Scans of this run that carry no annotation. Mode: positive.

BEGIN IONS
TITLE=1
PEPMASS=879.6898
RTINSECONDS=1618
879.6883 100
780.5259 9
781.0322 7
226.9519 7
90.9771 6
362.9260 5
129.9886 4
265.9620 3
END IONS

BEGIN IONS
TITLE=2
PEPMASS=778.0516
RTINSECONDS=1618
309.2793 100
310.2830 23
778.0515 15
226.9521 5
83.0852 4
81.0699 4
271.1516 4
95.0853 4
640.4513 3
97.1012 3
END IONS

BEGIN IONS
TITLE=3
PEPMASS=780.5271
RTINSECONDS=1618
780.5278 100
309.2798 6
310.2830 2
778.0494 1
778.5513 1
END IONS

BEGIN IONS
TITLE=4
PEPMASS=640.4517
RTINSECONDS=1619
640.4518 100
605.4301 4
605.9316 3
606.4324 1
END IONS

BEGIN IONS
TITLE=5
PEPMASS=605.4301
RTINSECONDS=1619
605.4309 100
265.9632 4
226.9517 2
90.9769 1
129.9878 1
END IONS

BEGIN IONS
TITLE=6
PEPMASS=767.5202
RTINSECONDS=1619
767.5209 100
226.9517 8
90.9769 7
362.9274 5
309.2794 3
158.9647 3
430.9134 3
750.7527 3
765.5349 3
751.0045 3
END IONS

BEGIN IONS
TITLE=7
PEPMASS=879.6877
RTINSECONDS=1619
879.6897 100
780.5274 9
226.9519 9
90.9767 8
781.0320 7
362.9277 3
129.9875 3
781.5327 3
END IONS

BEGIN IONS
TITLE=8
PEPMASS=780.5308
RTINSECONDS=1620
780.5292 100
309.2798 8
310.2823 2
778.0549 1
778.5480 1
END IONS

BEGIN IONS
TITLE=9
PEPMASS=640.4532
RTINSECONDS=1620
640.4523 100
605.4310 3
605.9329 3
606.4337 1
END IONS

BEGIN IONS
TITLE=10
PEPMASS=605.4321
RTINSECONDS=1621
605.4321 100
265.9628 4
226.9513 2
90.9764 2
129.9876 1
362.9279 1
END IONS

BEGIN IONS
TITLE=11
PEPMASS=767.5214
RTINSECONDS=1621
767.5209 100
226.9521 6
90.9768 5
750.7505 4
362.9278 3
765.5369 3
283.2630 3
751.0045 2
750.5032 2
158.9639 2
END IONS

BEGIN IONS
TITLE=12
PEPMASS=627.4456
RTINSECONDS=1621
627.4446 100
626.4360 3
626.9402 2
END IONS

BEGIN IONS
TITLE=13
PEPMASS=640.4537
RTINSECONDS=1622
640.4530 100
605.4313 4
605.9337 3
606.4349 1
END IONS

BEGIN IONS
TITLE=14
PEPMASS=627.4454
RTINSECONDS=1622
627.4453 100
626.4370 2
626.9413 2
END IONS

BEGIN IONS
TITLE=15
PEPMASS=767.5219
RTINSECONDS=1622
767.5209 100
226.9521 6
90.9768 4
362.9274 4
751.0035 3
283.2631 3
309.2814 3
751.2559 2
430.9144 2
750.5013 2
END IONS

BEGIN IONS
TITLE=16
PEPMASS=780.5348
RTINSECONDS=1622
780.5285 100
309.2795 6
310.2823 1
778.5512 1
778.0487 1
END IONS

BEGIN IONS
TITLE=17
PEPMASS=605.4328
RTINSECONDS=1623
605.4307 100
265.9625 5
226.9511 3
90.9766 2
129.9873 2
END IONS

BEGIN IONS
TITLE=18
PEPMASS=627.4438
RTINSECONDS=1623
627.4440 100
626.4349 1
626.9366 1
END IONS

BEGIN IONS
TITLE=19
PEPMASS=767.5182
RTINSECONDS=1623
767.5204 100
226.9513 5
362.9272 4
90.9765 4
751.0040 3
430.9145 3
283.2624 2
750.7511 2
750.5013 2
309.2796 2
END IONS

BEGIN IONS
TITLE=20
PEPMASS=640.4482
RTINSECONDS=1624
640.4524 100
605.4316 3
605.9338 2
END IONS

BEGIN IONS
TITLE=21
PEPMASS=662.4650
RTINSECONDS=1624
662.4656 100
627.4440 22
627.9459 17
628.4481 5
120.9862 3
256.9633 3
226.9530 3
END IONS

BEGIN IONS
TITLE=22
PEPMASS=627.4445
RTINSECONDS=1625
627.4450 100
626.4348 1
626.9402 1
END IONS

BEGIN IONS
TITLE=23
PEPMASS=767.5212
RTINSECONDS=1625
767.5221 100
226.9519 6
90.9769 5
362.9268 4
283.2635 3
430.9156 3
751.0046 3
750.7528 3
750.5043 3
765.5441 2
END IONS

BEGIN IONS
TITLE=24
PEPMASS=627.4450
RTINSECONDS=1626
627.4446 100
311.2960 1
309.2783 1
END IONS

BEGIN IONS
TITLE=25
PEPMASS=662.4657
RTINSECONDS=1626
662.4658 100
627.4447 13
627.9462 11
628.4461 3
628.9471 2
256.9632 2
END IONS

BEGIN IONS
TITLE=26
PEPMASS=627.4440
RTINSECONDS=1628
627.4442 100
309.2776 1
END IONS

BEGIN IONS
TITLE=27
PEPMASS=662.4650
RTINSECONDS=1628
662.4653 100
627.4438 8
627.9470 7
628.4471 2
256.9626 1
226.9510 1
END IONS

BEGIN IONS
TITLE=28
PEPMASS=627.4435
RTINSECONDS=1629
627.4437 100
626.4377 1
END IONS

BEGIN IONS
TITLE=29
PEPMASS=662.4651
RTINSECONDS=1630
662.4654 100
627.4448 6
627.9471 4
628.4473 2
628.9484 1
256.9617 1
309.2789 1
END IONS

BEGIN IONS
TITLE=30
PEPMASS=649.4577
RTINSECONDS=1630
649.4568 100
614.4365 3
226.9511 3
647.4368 3
END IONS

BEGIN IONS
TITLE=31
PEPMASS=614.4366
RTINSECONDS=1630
614.4357 100
END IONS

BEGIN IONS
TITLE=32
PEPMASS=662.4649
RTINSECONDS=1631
662.4653 100
627.4451 5
627.9464 3
628.4460 1
256.9629 1
337.3111 1
628.9456 1
226.9518 1
END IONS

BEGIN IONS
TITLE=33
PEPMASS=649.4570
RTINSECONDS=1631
649.4570 100
647.4361 2
614.4377 1
226.9504 1
END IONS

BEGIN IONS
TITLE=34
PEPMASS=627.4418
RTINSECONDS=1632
627.4442 100
626.4347 1
626.9396 1
END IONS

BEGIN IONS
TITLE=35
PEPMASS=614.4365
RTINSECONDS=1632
614.4361 100
614.0064 3
END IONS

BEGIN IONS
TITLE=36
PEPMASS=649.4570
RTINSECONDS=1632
649.4568 100
226.9535 1
311.2953 1
END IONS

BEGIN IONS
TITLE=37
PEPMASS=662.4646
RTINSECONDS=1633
662.4656 100
627.4443 4
627.9467 3
628.4466 1
256.9630 1
337.3079 1
120.9881 1
226.9511 1
END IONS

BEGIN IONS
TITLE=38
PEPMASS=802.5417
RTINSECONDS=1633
802.5406 100
309.2794 4
90.9769 2
800.0640 2
226.9515 2
END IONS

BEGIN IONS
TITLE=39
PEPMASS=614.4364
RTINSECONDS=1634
614.4364 100
END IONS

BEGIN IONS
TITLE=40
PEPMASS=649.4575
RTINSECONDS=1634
649.4575 100
311.2939 1
647.4379 1
614.4393 1
226.9512 1
END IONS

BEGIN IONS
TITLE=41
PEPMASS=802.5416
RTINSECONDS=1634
802.5411 100
309.2795 5
310.2812 2
90.9768 1
800.5663 1
226.9521 1
800.0607 1
END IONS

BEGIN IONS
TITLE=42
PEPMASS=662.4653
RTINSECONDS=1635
662.4659 100
627.4443 2
309.2791 1
627.9488 1
256.9615 1
628.4457 1
226.9517 1
END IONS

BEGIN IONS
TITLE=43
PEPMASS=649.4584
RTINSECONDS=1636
649.4583 100
309.2791 1
311.2952 1
226.9519 1
END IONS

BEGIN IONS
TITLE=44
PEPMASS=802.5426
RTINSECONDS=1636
802.5423 100
309.2807 4
800.0640 1
226.9516 1
800.5648 1
310.2823 1
90.9768 1
END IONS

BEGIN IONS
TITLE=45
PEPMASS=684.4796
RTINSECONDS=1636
684.4783 100
649.4582 67
649.9611 46
650.4615 21
650.9650 6
226.9510 3
END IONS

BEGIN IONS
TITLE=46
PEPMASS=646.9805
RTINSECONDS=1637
309.2805 100
311.2945 89
265.9647 25
310.2827 20
END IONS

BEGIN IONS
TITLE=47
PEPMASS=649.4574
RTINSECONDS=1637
649.4573 100
311.2952 1
309.2794 1
END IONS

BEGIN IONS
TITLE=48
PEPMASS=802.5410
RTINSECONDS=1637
802.5415 100
309.2799 5
310.2824 1
800.5664 1
800.0635 1
90.9772 1
226.9517 1
END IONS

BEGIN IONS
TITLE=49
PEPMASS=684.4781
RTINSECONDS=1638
684.4775 100
649.4562 39
649.9590 31
650.4606 15
650.9603 5
END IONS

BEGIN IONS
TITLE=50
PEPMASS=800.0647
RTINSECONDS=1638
309.2788 100
800.0630 19
310.2818 16
226.9518 8
69.0694 6
END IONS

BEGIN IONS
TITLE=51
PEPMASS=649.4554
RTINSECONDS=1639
649.4570 100
309.2787 1
311.2955 1
END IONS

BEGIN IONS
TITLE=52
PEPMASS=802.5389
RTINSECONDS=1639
802.5409 100
309.2790 5
310.2807 1
226.9520 1
800.5656 1
800.0664 1
649.4559 1
END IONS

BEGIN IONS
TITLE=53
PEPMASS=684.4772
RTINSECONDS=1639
684.4783 100
649.4574 21
649.9592 17
650.4615 6
650.9619 2
90.9765 1
309.2802 1
END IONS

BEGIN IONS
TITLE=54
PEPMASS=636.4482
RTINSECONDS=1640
636.4494 100
226.9518 62
90.9768 23
362.9274 15
158.9649 8
294.9390 6
634.4577 5
430.9142 5
END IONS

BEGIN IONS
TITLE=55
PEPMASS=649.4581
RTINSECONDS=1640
649.4573 100
311.2947 1
309.2796 1
END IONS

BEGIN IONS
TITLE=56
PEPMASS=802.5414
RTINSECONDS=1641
802.5410 100
309.2786 3
226.9525 2
90.9765 1
158.9639 1
800.0680 1
310.2834 1
362.9282 1
800.5631 1
END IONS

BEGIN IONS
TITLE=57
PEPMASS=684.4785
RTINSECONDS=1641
684.4789 100
649.4587 24
649.9603 20
650.4613 8
650.9617 2
90.9765 1
END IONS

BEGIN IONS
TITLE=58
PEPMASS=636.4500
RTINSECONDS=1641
226.9518 100
636.4482 80
90.9766 46
362.9266 23
294.9391 15
158.9643 11
430.9138 8
END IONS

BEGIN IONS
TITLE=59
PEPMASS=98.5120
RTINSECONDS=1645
87.0039 100
72.9369 54
77.9985 42
88.0044 29
82.9966 26
97.0095 20
81.9372 19
96.0097 19
78.9989 12
55.9341 12
END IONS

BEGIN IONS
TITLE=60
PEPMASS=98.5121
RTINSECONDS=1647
87.0038 100
72.9368 44
77.9986 41
81.9371 23
82.9964 18
96.0093 18
88.0043 17
97.0096 15
55.9343 10
78.9983 9
END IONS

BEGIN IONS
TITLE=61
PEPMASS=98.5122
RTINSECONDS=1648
87.0038 100
77.9983 50
72.9368 34
82.9963 28
96.0092 17
81.9370 15
88.0039 14
97.0095 9
68.9931 9
78.9988 7
END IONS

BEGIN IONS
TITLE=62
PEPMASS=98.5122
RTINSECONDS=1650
87.0037 100
77.9983 43
72.9369 34
82.9963 20
96.0091 16
81.9371 15
88.0044 10
97.0094 6
86.0062 5
68.9931 5
END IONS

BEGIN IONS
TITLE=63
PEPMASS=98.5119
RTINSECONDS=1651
87.0038 100
77.9986 53
72.9368 47
81.9371 25
82.9966 25
96.0095 20
88.0042 11
55.9342 9
96.9999 8
97.0091 8
END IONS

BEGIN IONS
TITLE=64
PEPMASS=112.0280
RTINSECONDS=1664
72.9367 100
87.0041 65
77.9988 22
82.9962 14
96.0096 13
109.9434 11
70.9415 10
81.9372 9
55.9339 8
84.0150 8
END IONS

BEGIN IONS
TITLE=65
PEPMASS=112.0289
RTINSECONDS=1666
72.9368 100
87.0037 48
77.9985 22
100.9438 11
82.9963 10
81.9374 10
96.0097 9
109.9438 9
55.9340 7
99.9477 7
END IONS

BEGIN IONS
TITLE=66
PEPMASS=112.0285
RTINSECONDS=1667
72.9371 100
87.0040 66
77.9987 21
82.9966 13
96.0097 12
88.0039 11
70.9419 9
84.0150 9
90.9481 9
100.9437 9
END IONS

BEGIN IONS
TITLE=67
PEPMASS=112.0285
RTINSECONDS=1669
72.9370 100
87.0037 55
77.9991 26
97.0096 10
82.9965 9
100.9438 9
81.9376 9
99.9484 8
70.9413 8
88.0040 8
END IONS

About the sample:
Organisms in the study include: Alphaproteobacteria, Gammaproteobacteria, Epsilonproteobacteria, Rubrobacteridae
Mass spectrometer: maXis
Extract: acetone extract of biomass
Material: bacterial cells
Method: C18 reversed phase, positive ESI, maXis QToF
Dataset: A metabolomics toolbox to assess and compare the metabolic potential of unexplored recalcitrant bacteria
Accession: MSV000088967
